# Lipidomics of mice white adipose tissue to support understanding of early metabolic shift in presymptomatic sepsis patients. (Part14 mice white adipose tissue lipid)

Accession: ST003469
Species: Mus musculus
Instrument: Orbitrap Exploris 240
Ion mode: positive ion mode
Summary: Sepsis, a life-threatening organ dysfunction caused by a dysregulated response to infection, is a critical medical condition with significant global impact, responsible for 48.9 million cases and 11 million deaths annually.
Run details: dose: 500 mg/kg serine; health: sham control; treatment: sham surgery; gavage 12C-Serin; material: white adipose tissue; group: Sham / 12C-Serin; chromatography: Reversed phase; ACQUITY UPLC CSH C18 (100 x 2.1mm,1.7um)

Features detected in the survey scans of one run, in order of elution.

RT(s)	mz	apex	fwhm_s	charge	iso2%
273	828.565	3.0e5	4	-	-
273	806.508	2.3e5	5	1	-
273	815.568	2.2e5	4	1	-
273	219.174	2.0e5	5	-	-
273	827.567	1.9e5	4	-	-
274	823.603	4.9e5	5	1	17
274	412.306	2.6e5	5	2	-
274	484.384	2.0e5	55	-	-
274	203.086	2.1e5	6	-	-
274	646.737	1.9e5	3	-	-
274	836.202	1.9e5	5	1	38
275	836.623	1.8e5	5	3	-
276	640.195	1.5e6	4	1	40
276	202.078	1.0e6	8	1	-
276	299.062	5.7e5	5	1	28
276	297.083	5.2e5	6	-	-
276	654.210	3.5e5	5	1	41
276	633.092	2.1e5	4	1	-
276	304.300	2.1e5	54	-	-
276	817.611	1.9e5	9	-	-
277	736.543	1.6e5	6	1	-
278	658.439	2.4e5	5	1	-
279	490.232	1.5e5	5	1	-
280	554.174	1.7e5	9	-	-
280	743.175	1.6e5	5	1	52
284	350.892	2.1e5	42	-	-
286	297.083	1.1e6	5	-	-
287	803.244	1.7e6	7	-	-
287	817.260	1.6e6	6	-	-
287	225.043	1.1e6	7	-	-
287	820.236	1.0e6	7	-	-
288	784.186	1.6e6	5	-	-
288	223.063	1.3e6	5	-	-
288	227.450	1.3e6	5	-	-
288	240.096	1.3e6	6	-	-
288	389.112	1.3e6	5	-	-
288	224.128	1.2e6	147	-	-
288	761.209	9.9e5	6	-	-
288	300.062	9.8e5	5	-	-
288	519.139	8.3e5	5	-	-
288	791.248	1.7e6	5	1	-
288	356.070	1.4e6	4	-	-
288	429.089	1.3e6	6	-	-
288	285.010	1.2e6	4	-	-
288	503.107	8.7e5	5	-	-
288	876.302	6.5e5	7	-	-
289	268.978	9.9e5	5	-	-
289	802.158	7.1e5	5	-	-
290	703.214	8.5e5	14	-	-
291	653.442	8.9e5	4	-	-
292	698.498	1.5e6	5	1	-
292	712.515	9.2e5	5	1	-
292	388.254	3.0e5	3	-	-
292	344.228	2.5e5	12	-	-
293	376.313	1.3e6	5	2	-
293	554.196	1.2e6	5	1	12
293	612.163	3.2e5	13	-	-
293	913.197	3.0e5	3	1	29
293	512.415	2.4e5	13	-	-
293	222.113	2.3e5	78	-	-
293	875.988	2.1e5	5	-	-
293	520.333	1.7e5	19	-	-
293	760.464	1.6e5	76	-	-
293	354.285	1.4e5	77	-	-
294	573.126	3.2e5	5	1	59
294	482.405	2.2e5	78	-	-
294	912.197	2.1e5	3	-	-
294	447.346	1.4e5	37	-	-
294	212.143	1.4e5	62	-	-
295	705.212	2.3e5	13	-	-
295	357.067	1.3e5	5	-	-
296	588.454	1.6e5	4	-	-
297	572.437	1.3e5	76	-	-
298	745.154	7.9e5	5	-	-
298	746.154	6.5e5	5	1	48
298	783.110	5.8e5	5	1	56
298	804.226	3.4e5	4	-	-
298	646.983	1.7e5	6	2	-
298	819.242	1.5e5	5	-	-
298	790.211	1.5e6	5	1	55
298	645.476	1.0e6	6	2	-
298	805.225	3.3e5	4	1	30
299	430.653	5.1e5	6	3	-
300	836.199	9.4e5	5	1	67
302	519.139	6.7e5	5	1	29
303	503.108	3.7e5	5	1	33
303	624.255	1.3e5	5	1	37
306	818.238	2.1e5	5	1	62
307	912.197	1.5e5	5	1	75
307	895.000	1.3e5	32	-	-
308	566.213	2.3e5	5	1	30
308	822.146	1.9e5	5	1	59
309	972.164	1.9e5	9	1	81
310	429.373	1.5e5	5	1	-
311	595.137	1.9e5	5	1	37
312	552.197	2.5e5	7	1	22
312	684.454	2.1e5	5	1	-
313	535.170	3.9e5	6	1	37
314	926.249	3.6e5	5	1	73
315	645.476	2.8e5	7	2	-
316	652.551	1.4e5	5	1	-
318	686.182	1.6e6	5	1	48
318	669.155	6.1e5	5	1	44
319	1036.255	1.7e5	6	-	-
320	780.553	3.8e5	7	1	-
320	1026.226	2.1e5	6	1	88
320	804.226	1.7e6	5	1	60
320	783.110	1.3e6	5	1	61
320	767.135	8.7e5	6	-	-
320	745.154	2.9e5	5	1	69
320	1007.301	2.4e5	5	1	71
321	768.136	7.1e5	5	-	-
321	818.241	6.0e5	5	1	57
321	769.134	5.9e5	5	1	22
322	462.147	1.5e6	7	1	24
322	612.200	4.2e5	7	1	44
322	673.168	1.6e5	3	1	-
322	1037.256	1.5e5	6	1	42
322	445.120	1.0e6	11	1	27
323	214.918	2.0e5	78	-	-
323	701.559	1.9e5	7	1	-
327	712.293	6.2e5	5	1	40
327	426.430	2.9e5	5	1	-
327	969.261	2.7e5	5	1	-
327	554.175	2.5e5	73	-	-
327	239.149	1.8e5	76	-	-
327	719.289	1.7e5	4	-	-
327	543.340	1.4e5	15	-	-
327	565.354	1.3e5	14	-	-
327	355.070	6.5e5	5	1	21
327	940.229	5.4e5	5	1	60
327	671.183	3.2e5	5	-	-
327	697.253	2.4e5	6	-	-
327	968.260	2.4e5	6	-	-
327	711.268	2.4e5	5	-	-
327	926.251	2.2e5	7	1	62
327	804.489	1.9e5	77	-	-
327	577.126	1.9e5	5	-	-
327	914.347	1.9e5	7	-	-
327	274.274	1.8e5	76	-	-
327	685.259	1.7e5	5	-	-
327	578.127	1.4e5	5	-	-
327	660.489	1.3e5	26	-	-
327	227.175	1.3e5	76	-	-
327	610.184	1.3e5	18	1	-
328	912.197	1.5e6	5	-	-
328	913.198	1.4e6	5	1	45
328	691.172	5.1e5	5	1	46
328	726.304	4.5e5	6	1	44
328	804.265	2.4e5	5	1	76
328	954.242	2.4e5	4	1	67
328	672.179	2.3e5	5	-	-
328	704.779	2.0e5	5	-	-
328	684.257	1.9e5	5	-	-
328	934.128	1.4e5	5	1	-
328	736.542	1.4e5	5	-	-
328	675.199	1.4e5	5	-	-
329	202.078	1.4e6	6	1	-
329	684.454	8.5e5	5	1	15
329	611.364	4.0e5	5	1	-
329	203.086	2.9e5	6	-	-
329	564.359	1.4e5	19	-	-
330	716.229	5.9e5	5	1	56
330	419.314	2.7e5	7	2	-
331	837.621	4.5e5	7	1	-
331	383.331	2.6e5	5	-	-
335	517.903	1.3e6	5	2	-
335	1034.798	3.4e5	5	1	20
335	804.226	5.2e5	5	1	52
335	767.136	3.9e5	5	1	57
335	783.110	3.9e5	5	1	65
335	741.195	2.1e5	5	1	53
335	832.295	1.9e5	6	1	-
335	345.604	1.4e5	7	3	-
335	704.519	1.4e5	24	-	-
336	818.240	3.7e5	5	1	61
336	745.154	2.7e5	5	1	57
337	790.212	1.4e6	6	1	62
341	788.269	2.3e5	5	1	59
341	927.251	1.5e5	7	1	51
342	830.569	1.9e5	13	1	-
343	912.197	1.4e6	7	-	-
343	913.198	1.3e6	7	1	45
343	612.200	6.0e5	7	1	41
343	968.260	5.0e5	7	1	85
343	933.126	1.5e5	7	-	-
343	940.228	5.6e5	7	1	76
343	954.243	2.2e5	6	1	74
346	754.562	1.2e6	5	1	12
346	698.499	8.6e5	5	1	12
346	726.530	3.2e5	5	1	-
346	740.546	2.2e5	5	1	-
346	681.472	1.6e5	5	-	-
346	733.547	1.4e5	7	2	-
347	669.156	1.8e5	10	1	52
347	741.195	1.7e5	6	1	-
348	714.214	7.9e5	5	1	57
348	762.507	2.6e5	5	1	-
348	758.222	1.7e5	17	-	-
348	802.163	1.6e5	5	1	-
